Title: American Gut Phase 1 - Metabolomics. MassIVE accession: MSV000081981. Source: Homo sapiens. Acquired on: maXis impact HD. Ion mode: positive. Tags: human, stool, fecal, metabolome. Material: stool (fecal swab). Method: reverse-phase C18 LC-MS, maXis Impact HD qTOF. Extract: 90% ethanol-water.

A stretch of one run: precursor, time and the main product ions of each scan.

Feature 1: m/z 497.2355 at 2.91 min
(495.2413, 100)
(497.2367, 67)
(437.2356, 12)

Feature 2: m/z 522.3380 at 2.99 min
(503.3059, 100)
(520.3325, 89)
(89.0587, 44)
(133.0850, 42)
(177.1118, 21)
(504.3091, 21)
(221.1373, 6)
(505.3121, 5)
(522.3370, 5)
(265.1653, 4)
(459.2787, 3)

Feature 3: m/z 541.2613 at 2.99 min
(541.2625, 100)
(539.2687, 11)
(478.1583, 2)
(311.1027, 2)
(495.5594, 1)
(443.4736, 1)
(387.1654, 1)
(291.1568, 1)
(503.1758, 1)
(524.2971, 1)
(445.2744, 1)
(476.2964, 1)
(498.0332, 1)
(163.0524, 1)

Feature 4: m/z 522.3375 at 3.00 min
(503.3061, 100)
(520.3329, 93)
(133.0850, 41)
(89.0585, 38)
(177.1118, 20)
(504.3093, 20)
(221.1373, 7)
(505.3146, 5)
(522.3377, 4)
(265.1658, 3)

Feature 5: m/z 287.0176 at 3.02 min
(156.0107, 100)
(287.0166, 29)
(157.0130, 18)
(108.0435, 17)
(285.0194, 16)
(92.0489, 16)
(120.0786, 10)
(121.0670, 8)
(158.0047, 7)
(285.1583, 5)
(132.0136, 4)
(138.0898, 4)

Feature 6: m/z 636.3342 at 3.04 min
(235.1568, 100)
(220.1080, 95)
(592.3445, 89)
(636.3398, 89)
(263.1497, 83)
(376.2345, 41)
(221.1125, 27)
(236.1573, 21)
(477.2831, 19)
(459.2720, 17)
(136.0864, 16)
(522.2677, 15)
(593.3517, 15)
(592.2766, 11)

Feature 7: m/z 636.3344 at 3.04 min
(592.3458, 100)
(636.3347, 90)
(235.1555, 74)
(220.1088, 73)
(263.1512, 71)
(593.3553, 30)
(477.2837, 18)
(136.0858, 18)
(376.2313, 16)
(236.1614, 13)
(221.1127, 13)
(521.2764, 12)
(264.1496, 9)
(478.2859, 8)

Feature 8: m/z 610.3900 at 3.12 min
(608.3853, 100)
(591.3589, 44)
(133.0851, 19)
(89.0587, 19)
(592.3621, 14)
(177.1118, 10)
(610.3913, 7)

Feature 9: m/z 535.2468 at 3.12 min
(535.2465, 100)
(293.0933, 22)
(414.2093, 15)
(190.0664, 13)
(439.2053, 12)
(499.2231, 12)
(336.1812, 11)
(517.2435, 11)
(481.2056, 11)
(293.1226, 10)
(396.2077, 10)
(438.2094, 9)
(343.1203, 8)
(432.2145, 8)

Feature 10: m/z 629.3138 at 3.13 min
(629.3162, 100)
(627.3270, 7)
(501.1717, 2)
(133.0864, 2)
(581.8458, 2)
(371.0256, 2)
(443.2711, 2)
(136.0741, 2)
(187.1098, 2)
(239.1476, 2)
(270.1142, 2)
(446.9731, 2)
(363.1790, 1)
(401.0488, 1)

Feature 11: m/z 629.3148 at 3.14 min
(629.3138, 100)
(627.3202, 31)
(315.1538, 4)
(570.3318, 4)
(491.0801, 3)
(569.3173, 3)
(564.2327, 2)
(274.1413, 2)
(189.0578, 2)
(316.1527, 2)
(608.7724, 2)
(429.1316, 2)
(599.0183, 2)
(252.1652, 2)

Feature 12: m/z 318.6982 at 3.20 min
(89.0591, 100)
(133.0852, 79)
(177.1107, 40)
(102.0670, 31)
(155.0997, 26)
(80.0533, 20)
(124.0804, 14)
(221.1380, 10)
(146.0938, 9)
(164.1048, 9)
(178.1146, 6)
(199.1258, 6)
(111.0745, 5)
(90.0625, 5)
